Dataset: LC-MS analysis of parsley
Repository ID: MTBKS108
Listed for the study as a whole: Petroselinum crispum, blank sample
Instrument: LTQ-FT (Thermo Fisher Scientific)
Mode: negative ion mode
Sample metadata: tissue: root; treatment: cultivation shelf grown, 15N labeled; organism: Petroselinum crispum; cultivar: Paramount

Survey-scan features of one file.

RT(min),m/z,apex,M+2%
11.19,464.8049,1.6e5,-
11.19,800.6500,1.3e5,61
11.19,700.7146,1.2e5,-
11.19,868.6372,1.2e5,56
11.19,884.6111,1.1e5,71
11.19,784.6758,1.1e5,68
11.19,567.0414,1.1e5,-
11.19,600.7799,8.3e4,-
11.19,768.7014,8.1e4,-
11.19,852.6640,7.6e4,-
11.19,952.5988,7.4e4,-
11.19,936.6254,7.2e4,-
11.23,296.8822,1.4e5,-
11.30,684.6980,1.1e5,-
11.30,964.8380,9.5e4,-
11.30,843.1054,9.5e4,-
11.30,806.6160,8.1e4,-
11.30,614.7459,8.0e4,-
11.30,517.7195,8.0e4,-
11.30,348.8536,7.9e4,-
11.30,519.2152,7.9e4,-
11.30,967.4344,7.5e4,-
11.30,612.6504,7.3e4,-
11.34,516.7762,1.6e5,-
11.34,600.7374,1.3e5,-
11.34,652.7082,1.1e5,-
11.34,568.7477,1.0e5,-
11.34,432.8149,1.0e5,-
11.34,484.7863,8.9e4,-
11.34,722.6542,8.5e4,-
11.34,962.2550,8.2e4,-
11.34,750.2118,8.1e4,-
11.34,736.6681,8.1e4,-
11.34,562.9564,8.1e4,-
11.55,313.1036,1.6e5,-
11.68,355.0879,8.8e4,-
11.75,295.1188,6.2e5,-
11.78,245.0328,1.1e5,-
11.85,294.1219,1.2e5,90
11.85,147.0555,9.6e4,-
11.89,295.1188,1.3e6,1
11.92,399.2155,3.3e5,-
11.92,417.1508,1.0e5,-
11.96,147.0557,7.9e4,-
12.00,399.2026,1.3e5,-
12.03,327.1191,2.0e5,-
12.06,327.1061,1.6e5,-
12.06,271.0668,9.7e4,-
12.06,399.1895,9.4e4,-
12.15,195.0504,8.5e4,-
12.15,195.0512,8.1e4,-
12.15,147.0425,7.6e4,-
12.17,329.1216,2.1e6,2
12.17,537.1669,1.5e5,6
12.17,427.1219,1.1e5,-
12.17,441.1012,7.2e4,-
12.20,329.1347,1.0e6,2
12.20,279.0485,3.4e5,-
12.20,377.1298,3.3e5,-
12.20,181.0711,1.5e5,-
12.20,491.1745,1.2e5,-
12.20,489.1588,9.5e4,-
12.20,517.1408,8.7e4,-
12.23,227.0772,6.3e5,-
12.23,461.1275,8.1e4,-
12.27,409.1560,1.7e5,-
12.30,181.0711,2.4e5,-
12.30,503.1738,1.0e5,-
12.34,491.1876,9.8e4,-
12.36,271.0670,3.3e5,-
12.36,181.0717,2.4e5,-
12.36,419.1404,2.1e5,-
12.36,389.1299,1.4e5,-
12.39,651.2120,5.5e5,6
12.42,651.2240,7.1e5,6
12.42,601.1381,5.4e5,4
12.42,893.2993,1.0e5,-
12.45,549.1666,4.6e6,2
12.45,1053.3374,1.5e6,13
12.45,593.1567,1.2e6,5
12.45,503.1618,4.5e5,3
12.45,1155.3981,2.6e5,14
12.45,1007.3317,2.0e5,17
12.45,1056.3182,1.6e5,-
12.45,891.2832,1.2e5,-
12.45,699.2194,8.8e4,-
12.45,750.2120,7.8e4,-
12.45,734.2237,7.4e4,-
12.48,1105.3080,3.9e5,16
12.48,347.1195,3.3e5,-
12.48,1052.3304,2.0e5,-
12.48,1097.3267,1.8e5,17
12.48,539.1383,1.4e5,24
12.48,245.0645,1.3e5,-
12.48,804.2298,1.3e5,-
12.48,1308.4031,1.1e5,-
12.48,1304.4149,1.0e5,-
12.48,223.0461,8.1e4,-
12.51,741.2302,2.7e5,7
12.51,689.1907,8.4e4,-
12.51,1245.4036,7.7e4,17
12.54,1071.3243,2.7e6,12
12.54,669.2088,1.5e6,4
12.54,1173.3811,2.0e5,22
12.54,727.2146,1.3e5,-
12.54,405.1016,1.3e5,-
12.54,909.2721,1.0e5,-
12.57,567.1537,1.0e7,3
12.57,1173.2751,2.1e5,16
12.57,243.0490,1.1e5,-
12.57,566.1578,8.2e4,-
12.60,669.1032,3.4e5,4
12.60,711.2205,8.3e4,-
12.63,911.2882,9.5e4,11
12.69,407.1172,3.3e5,-
12.73,1253.4123,8.6e4,18
12.76,375.0911,9.3e4,-
12.80,507.0504,1.6e5,-
12.80,909.2716,1.5e5,-
12.80,849.1670,1.3e5,-
12.83,507.1569,2.9e5,3
12.83,619.2119,2.5e5,-
12.83,609.1886,1.8e5,-
12.83,891.2844,1.7e5,8
12.83,781.2030,1.4e5,-
12.83,535.1520,8.8e4,-
12.83,439.0764,8.7e4,-
12.83,961.3287,7.2e4,-
12.83,773.2207,7.1e4,-
12.83,439.0859,7.0e4,-
12.86,747.2162,5.7e6,5
12.86,1089.3362,3.8e5,15
12.93,477.1465,1.3e5,-
12.99,405.1012,1.5e7,2
12.99,404.1048,1.3e5,7
12.99,729.2097,9.6e4,-
13.05,341.1089,9.3e5,2
13.05,732.2385,1.3e5,-
13.05,517.7189,6.9e4,-
13.09,729.2296,1.3e7,-
13.09,387.1140,5.9e6,2
13.09,683.2254,1.2e6,6
13.09,1025.3430,3.5e5,17
13.12,843.1053,7.1e4,-
13.16,1071.3491,4.6e5,15
13.16,1367.4637,7.5e4,28
13.16,964.8388,7.1e4,-
13.19,431.1045,2.0e5,-
13.19,727.2149,7.6e4,-
13.23,1070.3411,7.0e4,-
13.26,1074.3281,7.7e4,-
13.32,549.1671,2.0e6,2
13.32,891.2832,1.8e6,5
13.32,1187.3974,9.1e4,-
13.36,551.1826,2.2e6,3
13.36,567.1545,5.4e5,3
13.36,1053.3391,4.6e5,25
13.36,909.2720,2.9e5,13
13.36,845.2793,1.5e5,-
13.36,503.1621,1.3e5,-
13.36,711.2206,1.1e5,-
13.36,209.0667,7.2e4,-
13.39,713.2359,4.7e5,6
13.39,893.3032,1.3e5,13
13.39,1217.4083,8.6e4,21
13.41,1199.3973,1.5e5,21
13.41,593.1573,9.3e4,-
13.44,695.2246,1.2e6,5
13.44,1037.3430,2.9e5,15
13.44,401.1302,1.2e5,-
13.47,383.1194,6.0e5,-
13.47,875.2885,4.7e5,9
13.47,191.0556,1.7e5,-
13.50,533.1717,6.5e6,2
13.50,191.0563,1.4e5,-
13.50,605.1575,1.1e5,-
13.50,665.2149,9.9e4,8
13.53,415.1094,2.9e5,-
13.53,781.2039,1.2e5,9
13.56,447.1358,1.3e5,-
13.59,521.1723,8.6e5,3
13.66,439.0763,1.3e5,6
13.66,489.1722,1.3e5,-
13.66,439.0859,8.5e4,-
13.66,813.1919,7.3e4,-
13.66,831.2886,7.2e4,-
13.70,491.1619,1.4e5,-
13.70,547.1520,1.2e5,-
13.76,893.2994,2.5e5,8
13.76,433.1200,2.3e5,-
13.79,551.1823,6.0e6,2
13.79,209.0667,4.6e5,-
13.79,609.1885,1.1e5,-
13.79,565.1621,7.3e4,-
13.82,713.2349,1.2e6,5
13.82,401.0935,1.0e6,-
13.82,1055.3552,1.0e5,-
13.85,637.1830,3.4e5,-
13.85,679.1936,2.6e5,-
13.85,385.0987,2.2e5,-
